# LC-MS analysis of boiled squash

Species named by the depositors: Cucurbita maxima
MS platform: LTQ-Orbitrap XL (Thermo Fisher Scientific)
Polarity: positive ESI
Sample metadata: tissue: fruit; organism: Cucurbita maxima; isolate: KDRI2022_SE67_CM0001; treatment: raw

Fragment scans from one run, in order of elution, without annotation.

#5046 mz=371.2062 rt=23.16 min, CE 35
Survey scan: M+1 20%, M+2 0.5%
{"productMz": [353.1769, 343.3485, 256.7904, 238.9487, 237.1135, 209.0799, 196.8901, 191.0246, 133.1045, 128.8965], "RelativeIntensity": [11, 5, 4, 62, 5, 100, 4, 18, 9, 5]}

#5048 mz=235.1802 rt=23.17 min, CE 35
{"productMz": [87.1349, 86.0314], "RelativeIntensity": [5, 100]}

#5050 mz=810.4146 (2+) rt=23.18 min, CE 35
{"productMz": [1165.4962, 1164.4414, 1065.4038, 788.0496, 737.0028, 736.2870, 722.6838, 680.4944, 679.7747, 666.0807], "RelativeIntensity": [19, 33, 14, 28, 86, 100, 24, 47, 50, 22]}

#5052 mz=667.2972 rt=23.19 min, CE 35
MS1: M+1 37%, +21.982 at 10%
{"productMz": [649.1203, 648.0289, 635.1855, 617.2402, 599.1522, 591.2457, 510.1857, 495.9975, 478.1868, 452.3214], "RelativeIntensity": [5, 4, 100, 12, 3, 3, 32, 6, 11, 20]}

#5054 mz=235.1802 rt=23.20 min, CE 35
{"productMz": [87.1275, 86.0396], "RelativeIntensity": [6, 100]}

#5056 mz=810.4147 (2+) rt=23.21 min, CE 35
{"productMz": [1221.4985, 1165.4714, 1164.5060, 1065.4375, 788.0695, 737.0635, 736.3356, 722.6323, 680.0082, 666.0313], "RelativeIntensity": [14, 17, 32, 13, 22, 77, 100, 20, 73, 19]}

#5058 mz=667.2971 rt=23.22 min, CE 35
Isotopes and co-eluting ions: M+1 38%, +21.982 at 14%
{"productMz": [649.0887, 648.0460, 635.1752, 617.1475, 599.2581, 591.2108, 510.1987, 496.1584, 478.1602, 452.2120], "RelativeIntensity": [4, 3, 100, 14, 3, 3, 32, 5, 10, 21]}

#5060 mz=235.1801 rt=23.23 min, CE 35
{"productMz": [87.0376, 86.0402], "RelativeIntensity": [5, 100]}

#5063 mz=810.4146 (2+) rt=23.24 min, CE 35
{"productMz": [1221.5454, 1165.4816, 1164.4185, 788.0788, 737.0276, 736.3678, 722.8545, 680.5327, 679.8442, 666.0689], "RelativeIntensity": [14, 20, 30, 31, 79, 100, 22, 42, 53, 23]}

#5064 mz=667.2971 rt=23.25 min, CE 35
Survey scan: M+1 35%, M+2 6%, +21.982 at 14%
{"productMz": [649.0463, 635.1600, 631.0920, 617.1942, 599.1966, 591.3083, 510.1238, 495.9142, 478.1772, 452.1983], "RelativeIntensity": [4, 100, 2, 12, 2, 3, 34, 5, 10, 16]}

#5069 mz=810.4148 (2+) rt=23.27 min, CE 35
{"productMz": [1165.5391, 1164.4324, 793.1960, 787.8273, 737.0333, 736.3708, 722.6016, 680.4879, 679.8055, 665.8807], "RelativeIntensity": [19, 34, 14, 15, 77, 100, 25, 50, 48, 14]}

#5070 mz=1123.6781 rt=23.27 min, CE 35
{"productMz": [1105.5532, 1095.6167, 1065.5743, 1037.5593, 994.4736, 863.4934], "RelativeIntensity": [25, 3, 100, 4, 7, 2]}

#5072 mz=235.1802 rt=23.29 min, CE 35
{"productMz": [87.0436, 86.0130], "RelativeIntensity": [6, 100]}

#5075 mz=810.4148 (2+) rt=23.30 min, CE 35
{"productMz": [1221.4868, 1165.4813, 1164.4401, 1065.4497, 788.0832, 736.9887, 736.3287, 722.5576, 680.0191, 666.0735], "RelativeIntensity": [17, 19, 33, 17, 28, 98, 100, 23, 91, 23]}

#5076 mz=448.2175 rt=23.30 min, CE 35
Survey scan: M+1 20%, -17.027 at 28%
{"productMz": [431.3046, 430.2420, 428.1931, 421.2818, 412.6576, 304.2784, 300.7717, 269.0190, 250.8633, 195.1577], "RelativeIntensity": [33, 100, 10, 13, 22, 10, 30, 14, 21, 32]}

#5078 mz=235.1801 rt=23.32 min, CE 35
{"productMz": [87.1401, 86.0490], "RelativeIntensity": [5, 100]}

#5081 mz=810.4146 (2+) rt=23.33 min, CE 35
{"productMz": [1165.5031, 1164.5007, 793.0209, 788.5471, 787.8400, 737.0593, 736.3715, 680.9870, 679.9969, 665.7713], "RelativeIntensity": [18, 30, 14, 16, 14, 71, 100, 15, 81, 13]}

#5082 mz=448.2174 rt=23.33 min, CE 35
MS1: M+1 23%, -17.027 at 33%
{"productMz": [439.0331, 431.1045, 430.1944, 349.2230, 347.2546, 303.8911, 301.3035, 268.8457, 236.1167, 195.1596], "RelativeIntensity": [12, 28, 42, 14, 10, 11, 16, 10, 32, 100]}

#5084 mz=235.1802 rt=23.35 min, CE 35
{"productMz": [87.0527, 86.0401], "RelativeIntensity": [5, 100]}

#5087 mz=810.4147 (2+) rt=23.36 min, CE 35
{"productMz": [1165.5162, 1164.4802, 788.5788, 787.8679, 736.9854, 736.3109, 722.7000, 680.5193, 679.7662, 666.0891], "RelativeIntensity": [16, 37, 16, 17, 95, 100, 26, 49, 51, 24]}

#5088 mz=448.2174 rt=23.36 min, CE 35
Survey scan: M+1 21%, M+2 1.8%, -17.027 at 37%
{"productMz": [430.1833, 404.4810, 393.3490, 318.9140, 310.3533, 301.2354, 268.9676, 251.1502, 236.1480, 195.1526], "RelativeIntensity": [100, 38, 13, 16, 10, 38, 49, 15, 20, 86]}

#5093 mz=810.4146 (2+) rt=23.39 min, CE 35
{"productMz": [1221.5690, 1165.4622, 1164.5016, 788.1470, 737.4881, 736.5345, 722.3750, 681.0002, 680.0139, 666.1226], "RelativeIntensity": [10, 12, 19, 16, 16, 100, 9, 9, 57, 15]}

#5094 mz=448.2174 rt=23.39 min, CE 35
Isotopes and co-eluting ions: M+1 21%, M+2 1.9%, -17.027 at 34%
{"productMz": [431.0812, 430.0410, 420.5049, 419.3710, 364.9152, 325.1253, 299.0356, 236.2727, 204.1617, 195.1621], "RelativeIntensity": [34, 88, 42, 30, 18, 39, 17, 22, 16, 100]}

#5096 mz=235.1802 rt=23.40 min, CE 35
{"productMz": [87.0320, 86.0438], "RelativeIntensity": [5, 100]}

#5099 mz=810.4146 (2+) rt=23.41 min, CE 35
{"productMz": [1165.5032, 1164.4277, 788.5524, 787.8245, 737.0234, 736.3635, 722.7374, 680.5015, 679.7818, 666.0919], "RelativeIntensity": [20, 32, 18, 17, 73, 100, 24, 47, 48, 20]}

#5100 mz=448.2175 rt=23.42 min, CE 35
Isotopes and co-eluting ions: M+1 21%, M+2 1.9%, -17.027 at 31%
{"productMz": [430.1715, 389.1461, 355.0513, 326.9403, 318.9367, 301.3564, 299.3086, 269.0844, 241.1127, 195.0778], "RelativeIntensity": [100, 38, 25, 35, 24, 96, 65, 23, 29, 71]}

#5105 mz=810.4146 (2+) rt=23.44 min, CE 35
{"productMz": [1221.4792, 1165.4402, 1164.4644, 788.4092, 787.8011, 737.1535, 736.2502, 722.5603, 680.5030, 679.8022], "RelativeIntensity": [16, 15, 33, 15, 16, 100, 89, 24, 40, 43]}

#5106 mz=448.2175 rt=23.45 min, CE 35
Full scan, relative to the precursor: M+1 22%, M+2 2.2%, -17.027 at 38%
{"productMz": [439.1867, 431.4789, 430.3641, 337.1664, 326.6955, 301.2279, 289.2415, 236.0390, 224.2048, 195.1007], "RelativeIntensity": [13, 30, 100, 12, 26, 28, 11, 38, 12, 48]}

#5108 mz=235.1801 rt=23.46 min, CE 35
{"productMz": [87.0646, 86.0237], "RelativeIntensity": [5, 100]}

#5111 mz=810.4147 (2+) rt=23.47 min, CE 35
{"productMz": [1221.5273, 1165.5439, 1164.5100, 788.4736, 787.7579, 736.6920, 723.0880, 680.9638, 680.0455, 665.8188], "RelativeIntensity": [9, 12, 18, 9, 7, 100, 7, 8, 48, 7]}

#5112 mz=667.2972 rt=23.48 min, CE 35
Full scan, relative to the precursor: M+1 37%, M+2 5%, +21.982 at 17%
{"productMz": [649.1214, 635.1552, 617.1117, 599.2414, 591.1887, 510.1479, 495.9326, 478.2386, 452.1968, 401.2451], "RelativeIntensity": [4, 100, 14, 3, 3, 51, 6, 11, 18, 3]}

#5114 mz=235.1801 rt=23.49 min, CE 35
{"productMz": [87.0623, 86.0233], "RelativeIntensity": [5, 100]}

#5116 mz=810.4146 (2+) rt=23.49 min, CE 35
{"productMz": [1221.4858, 1165.5287, 1164.4330, 788.4977, 787.7742, 737.0626, 736.3367, 722.4630, 680.0216, 665.8710], "RelativeIntensity": [14, 17, 27, 14, 14, 75, 100, 15, 78, 14]}

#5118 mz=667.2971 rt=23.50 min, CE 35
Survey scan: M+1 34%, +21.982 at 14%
{"productMz": [649.1194, 635.1373, 617.1969, 599.1976, 591.2981, 510.1547, 496.0678, 478.1451, 452.2147, 401.2576], "RelativeIntensity": [4, 100, 14, 3, 3, 49, 6, 12, 19, 3]}

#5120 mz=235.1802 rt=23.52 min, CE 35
{"productMz": [87.0019, 85.9757], "RelativeIntensity": [5, 100]}

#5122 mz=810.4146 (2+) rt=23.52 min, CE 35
{"productMz": [1165.5443, 1164.5106, 1065.4346, 788.5923, 787.8184, 737.4922, 736.5814, 722.5948, 680.0466, 666.1394], "RelativeIntensity": [11, 21, 8, 9, 10, 12, 100, 10, 52, 13]}

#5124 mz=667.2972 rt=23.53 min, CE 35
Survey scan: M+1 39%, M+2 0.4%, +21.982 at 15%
{"productMz": [649.1331, 635.1754, 617.2402, 607.0916, 599.2309, 591.2258, 510.1308, 495.9938, 478.2078, 452.2979], "RelativeIntensity": [5, 100, 11, 3, 3, 3, 46, 5, 11, 19]}

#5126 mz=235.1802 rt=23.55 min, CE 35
{"productMz": [87.0986, 86.0282], "RelativeIntensity": [5, 100]}

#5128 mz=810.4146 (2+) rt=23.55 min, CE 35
{"productMz": [1221.4312, 1165.4899, 1164.4829, 788.0588, 736.9818, 736.3309, 722.5827, 681.0124, 680.0182, 666.0369], "RelativeIntensity": [16, 19, 32, 24, 99, 99, 23, 15, 100, 23]}

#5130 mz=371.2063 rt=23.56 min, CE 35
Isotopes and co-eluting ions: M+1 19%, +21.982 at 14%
{"productMz": [353.2723, 325.0804, 258.8198, 256.8591, 239.0872, 236.9546, 209.1478, 191.0620, 179.1249, 146.9656], "RelativeIntensity": [20, 5, 5, 10, 100, 8, 39, 15, 6, 8]}

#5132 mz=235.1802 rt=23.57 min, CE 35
{"productMz": [87.0536, 86.0383], "RelativeIntensity": [5, 100]}

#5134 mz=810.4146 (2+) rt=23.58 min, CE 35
{"productMz": [1221.4602, 1165.4961, 1164.5006, 788.6320, 787.7677, 737.5151, 736.5653, 722.3590, 680.0262, 665.8451], "RelativeIntensity": [9, 9, 22, 10, 8, 13, 100, 9, 49, 9]}

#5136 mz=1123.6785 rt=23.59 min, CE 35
{"productMz": [1105.5767, 1095.7477, 1065.6130, 1037.5640, 994.5435, 863.5045], "RelativeIntensity": [23, 3, 100, 4, 6, 3]}

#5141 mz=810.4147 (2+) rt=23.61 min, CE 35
{"productMz": [1221.4785, 1165.4985, 1164.4421, 787.7917, 737.0558, 736.3039, 722.6108, 681.0071, 680.0097, 665.8616], "RelativeIntensity": [16, 21, 30, 18, 99, 100, 24, 14, 88, 17]}

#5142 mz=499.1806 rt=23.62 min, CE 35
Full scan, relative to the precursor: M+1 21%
{"productMz": [481.0915, 437.2916, 337.0360, 336.3585, 233.0484, 215.0285, 205.0316, 197.1161, 187.0637, 173.1428], "RelativeIntensity": [14, 9, 19, 8, 52, 100, 13, 12, 24, 21]}

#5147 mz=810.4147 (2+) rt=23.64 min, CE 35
{"productMz": [1221.4946, 1165.5596, 1164.5115, 788.1006, 737.0463, 736.3432, 722.3616, 681.0041, 680.0410, 665.8871], "RelativeIntensity": [14, 18, 34, 27, 74, 100, 13, 17, 86, 14]}

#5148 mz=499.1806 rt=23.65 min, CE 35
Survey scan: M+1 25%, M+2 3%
{"productMz": [481.1891, 336.9975, 232.9891, 215.0539, 205.1750, 197.0111, 187.1855, 173.1635, 159.1855, 144.9733], "RelativeIntensity": [11, 27, 49, 100, 12, 9, 25, 22, 8, 8]}

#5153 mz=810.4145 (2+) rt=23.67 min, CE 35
{"productMz": [1221.4387, 1165.5488, 1164.5046, 1065.4614, 788.0130, 737.4584, 736.6002, 722.5516, 680.0546, 666.0538], "RelativeIntensity": [10, 10, 21, 10, 16, 16, 100, 12, 56, 13]}

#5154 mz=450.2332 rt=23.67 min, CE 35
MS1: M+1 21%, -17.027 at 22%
{"productMz": [441.9197, 432.9833, 432.3126, 422.2806, 388.2080, 387.1509, 312.3716, 293.7821, 288.0797, 253.1613], "RelativeIntensity": [100, 40, 87, 46, 75, 48, 34, 82, 36, 38]}

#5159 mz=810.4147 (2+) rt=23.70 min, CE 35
{"productMz": [1165.5100, 1164.5112, 788.1133, 737.1359, 736.4175, 722.5811, 680.5291, 679.8576, 666.6287, 665.8465], "RelativeIntensity": [13, 26, 19, 54, 100, 14, 37, 46, 13, 10]}

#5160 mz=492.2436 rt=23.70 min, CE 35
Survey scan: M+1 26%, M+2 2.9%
{"productMz": [475.2805, 474.2190, 462.2902, 457.0575, 209.1641, 151.1098], "RelativeIntensity": [3, 5, 2, 2, 100, 6]}

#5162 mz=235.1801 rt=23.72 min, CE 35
{"productMz": [87.0589, 86.0543], "RelativeIntensity": [5, 100]}

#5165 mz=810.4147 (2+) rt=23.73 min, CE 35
{"productMz": [1221.5442, 1165.5022, 1164.4744, 787.9001, 737.4681, 736.5421, 722.6196, 680.9686, 680.0170, 665.9095], "RelativeIntensity": [9, 12, 22, 12, 16, 100, 15, 10, 56, 10]}

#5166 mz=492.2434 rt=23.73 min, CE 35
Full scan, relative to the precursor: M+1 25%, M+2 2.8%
{"productMz": [475.1048, 209.1457, 167.1798, 151.1204], "RelativeIntensity": [3, 100, 6, 6]}

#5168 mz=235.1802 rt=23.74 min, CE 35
{"productMz": [87.0473, 86.0292], "RelativeIntensity": [6, 100]}

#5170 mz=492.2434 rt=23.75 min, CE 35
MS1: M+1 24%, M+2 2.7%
{"productMz": [209.1165, 167.1631, 151.1279], "RelativeIntensity": [100, 6, 4]}

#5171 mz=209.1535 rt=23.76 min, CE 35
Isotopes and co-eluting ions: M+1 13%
{"productMz": [168.1924, 167.1472, 152.1137, 151.0932, 149.1527, 133.0897, 123.1673, 109.1250, 107.1095, 83.0283], "RelativeIntensity": [9, 100, 6, 88, 4, 3, 4, 7, 4, 9]}

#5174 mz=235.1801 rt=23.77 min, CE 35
{"productMz": [87.0934, 86.0354], "RelativeIntensity": [5, 100]}

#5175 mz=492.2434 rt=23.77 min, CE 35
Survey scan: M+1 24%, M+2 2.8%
{"productMz": [209.1122, 167.1988, 151.1442], "RelativeIntensity": [100, 6, 4]}

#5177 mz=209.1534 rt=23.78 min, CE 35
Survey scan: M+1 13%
{"productMz": [173.2144, 168.1355, 167.1026, 152.0935, 151.1040, 149.1059, 133.1601, 109.1131, 107.0637, 83.0498], "RelativeIntensity": [3, 8, 100, 6, 89, 3, 3, 7, 3, 9]}
